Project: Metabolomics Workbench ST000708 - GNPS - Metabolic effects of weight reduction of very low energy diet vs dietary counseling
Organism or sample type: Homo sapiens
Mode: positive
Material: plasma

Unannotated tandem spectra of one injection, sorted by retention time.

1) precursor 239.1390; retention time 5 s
59.0511  17; 77.0350  11; 84.0782  38; 100.9692  11; 102.0873  13;
105.0286  39; 110.0190  20; 127.0435  41; 128.0305  21; 138.0385  9;
152.0634  19; 154.0805  28; 155.0407  33; 155.0741  15; 163.0675  84;
169.0876  13; 170.0745  38; 180.9686  13; 194.9221  10; 197.0836  100;
197.1263  11; 222.1415  25

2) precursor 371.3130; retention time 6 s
59.0677  11; 73.0479  12; 101.0604  28; 111.0444  57; 129.0537  86;
129.0653  15; 147.0645  27; 250.8716  13; 250.9789  35; 259.1900  38;
267.0149  17; 280.1067  14; 285.0453  19; 292.9874  19; 294.1773  19;
310.9614  20; 336.2997  10; 353.2575  21; 354.1414  21; 354.1733  21;
355.0783  42; 371.3185  100

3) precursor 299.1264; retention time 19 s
57.0724  6; 96.9512  16; 130.9379  65; 153.0158  6; 187.0011  88;
243.0645  33; 299.1297  100

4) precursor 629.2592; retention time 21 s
112.8950  4; 120.9658  7; 136.9400  34; 186.9903  4; 202.9690  29;
218.9412  31; 268.9971  8; 284.9722  77; 292.8772  9; 300.9460  92;
366.9794  11; 382.9475  19; 448.9799  47; 464.9526  100; 530.9822  42;
546.9565  63

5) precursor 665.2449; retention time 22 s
112.8967  35; 136.9406  55; 218.9460  53; 234.9184  36; 292.8733  92;
308.8451  36; 315.1339  69; 318.9288  40; 332.8976  43; 333.1071  51;
414.8862  36; 468.7791  43; 482.9323  35; 484.9081  43; 484.9426  33;
529.2100  67; 564.9191  32; 566.7649  32; 566.9877  56; 578.9047  32;
629.2191  47; 647.2400  100

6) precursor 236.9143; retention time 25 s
136.9388  52; 138.9376  100; 236.9132  38

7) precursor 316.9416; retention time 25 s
136.9398  100; 218.9426  54; 234.9155  25

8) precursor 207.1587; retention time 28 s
59.0540  9; 73.0669  100; 79.0565  10; 91.0551  13; 105.0363  5;
109.0578  5; 117.0913  23; 119.0823  18; 121.1047  6; 131.1059  52;
133.0945  6; 137.0928  24; 145.0953  6; 147.0554  6; 147.0982  6;
149.1298  6; 165.0590  7; 165.0980  9; 189.0548  14; 189.1111  7;
189.1325  7; 189.1470  5

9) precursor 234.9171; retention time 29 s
136.9399  100; 179.1068  6; 234.9166  34

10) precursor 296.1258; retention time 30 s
88.0777  27; 132.0777  22; 134.0944  56; 149.0226  90; 149.0388  30;
166.0119  75; 170.0996  29; 184.0207  89; 195.0806  79; 195.1040  34;
212.1043  50; 236.1586  30; 236.1675  22; 240.0775  15; 240.0896  23;
250.1168  100; 251.1927  15; 254.1587  31; 279.1323  24; 279.1656  57;
279.1847  24; 279.2172  24

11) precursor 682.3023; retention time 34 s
134.0986  10; 296.1098  2; 296.1319  12; 426.1422  11; 622.1365  3;
682.3041  100

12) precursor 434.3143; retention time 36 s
59.0628  5; 119.0856  28; 120.0888  17; 121.0914  6; 135.0771  11;
136.0849  6; 137.0873  5; 282.1395  4; 283.1497  5; 416.2246  4;
417.2198  100; 434.3177  73

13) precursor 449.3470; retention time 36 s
74.0947  5; 74.1069  4; 134.0720  2; 366.2150  3; 376.2651  15;
389.2420  3; 413.2068  2; 449.3489  100

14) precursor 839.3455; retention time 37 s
425.1368  21; 453.1678  100; 463.3634  18; 464.3680  22; 839.3528  16

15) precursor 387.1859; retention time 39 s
105.0705  21; 175.0145  37; 231.0764  6; 275.0677  11; 331.1309  100

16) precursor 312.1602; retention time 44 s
84.0821  4; 112.0752  9; 115.0532  5; 127.0887  4; 131.0490  6;
141.0681  38; 169.0633  52; 169.0854  3; 197.0604  10; 199.0773  18;
217.2010  6; 221.1215  4; 227.0688  81; 241.1895  5; 277.2195  27;
295.1981  9; 295.2265  20; 312.1627  100

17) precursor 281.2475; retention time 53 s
55.0567  10; 69.0667  12; 81.0704  11; 83.0874  10; 98.9748  25;
100.9716  38; 111.1206  18; 119.0840  9; 127.0832  25; 155.0901  11;
158.9937  11; 160.9959  14; 161.0330  14; 196.1039  16; 197.0980  16;
214.9512  12; 239.1523  100; 239.1730  13; 239.2020  13; 245.2350  35;
253.1746  13; 264.1415  9

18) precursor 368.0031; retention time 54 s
101.0655  3; 208.0290  2; 234.0207  12; 236.0331  4; 263.9860  3;
277.0861  7; 278.0051  28; 278.0349  2; 321.9833  6; 322.0013  5;
324.0057  10; 351.1535  8; 367.9987  100

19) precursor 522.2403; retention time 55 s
260.9936  4; 337.0241  10; 393.0846  38; 449.1490  100; 505.2167  12;
522.2371  19

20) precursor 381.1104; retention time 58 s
84.0770  4; 127.0846  5; 154.9326  29; 172.9430  43; 172.9866  4;
200.9747  11; 214.9525  6; 214.9916  17; 216.9348  6; 216.9580  10;
218.9900  6; 239.1410  6; 258.9689  5; 258.9910  6; 260.9292  6;
260.9537  35; 276.9977  4; 280.1223  6; 280.1646  7; 320.9775  17;
321.1393  5; 381.1076  100

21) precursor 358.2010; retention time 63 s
165.0640  6; 247.0503  5; 256.9648  45; 298.0085  5; 341.0924  100;
358.2006  28

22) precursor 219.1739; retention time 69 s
54.9877  7; 98.9761  100; 158.9980  8; 159.0326  28; 189.1287  7;
203.1393  8; 219.1743  58

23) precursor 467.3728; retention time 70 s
93.0712  7; 135.1139  6; 215.0251  4; 244.1470  9; 246.1553  14;
291.2394  10; 331.2677  15; 384.2053  5; 385.3625  5; 387.3295  5;
389.3446  14; 403.3574  8; 407.1634  6; 413.3163  5; 413.3449  59;
414.3463  11; 431.3527  100; 431.3856  14; 432.3213  12; 449.3453  31;
449.3637  31; 449.3796  19

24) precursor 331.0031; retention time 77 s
80.9730  5; 91.0543  17; 92.0587  6; 98.9847  92; 149.0188  17;
150.0278  14; 174.9952  17; 176.9870  37; 205.0868  5; 206.0912  8;
239.2426  4; 252.9874  4; 252.9979  20; 254.9988  13; 314.1307  4;
314.1520  38; 330.9986  100

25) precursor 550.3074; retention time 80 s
104.1047  15; 119.0837  15; 184.0761  17; 185.0735  5; 221.0851  7;
311.2472  6; 409.2727  7; 417.1729  6; 483.2570  10; 490.1617  32;
491.2719  100; 492.4878  6; 497.3752  8; 507.2305  10; 507.2393  14;
533.2517  77; 533.4050  15

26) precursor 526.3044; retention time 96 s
104.1113  14; 184.0668  8; 203.0126  6; 262.0795  11; 293.1752  2;
293.1921  7; 385.2908  11; 405.9400  11; 459.2402  12; 465.2273  6;
466.1512  59; 483.2599  15; 485.2851  6; 518.3290  3; 526.3014  100

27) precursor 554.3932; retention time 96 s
184.0731  11; 478.3277  6; 496.3396  100; 554.3945  12

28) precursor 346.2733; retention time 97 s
98.9842  53; 172.9877  4; 174.9916  34; 176.9897  18; 194.0189  5;
199.0997  5; 214.0493  8; 251.0005  10; 252.9931  24; 253.0209  6;
284.0223  17; 302.0328  17; 328.2393  4; 329.0047  100; 329.1247  4;
329.1990  4

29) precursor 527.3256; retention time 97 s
104.1089  7; 184.0764  19; 184.0924  6; 312.1187  7; 396.2145  8;
452.2793  12; 466.2386  31; 467.1284  6; 483.1548  12; 483.2129  12;
484.2497  6; 510.3152  100

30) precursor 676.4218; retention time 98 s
184.0732  16; 203.0087  2; 262.0794  2; 360.0493  1; 478.3358  1;
513.1683  1; 513.1960  4; 556.2640  1; 616.1807  9; 616.2324  1;
616.2919  16; 658.4086  2; 676.4168  100
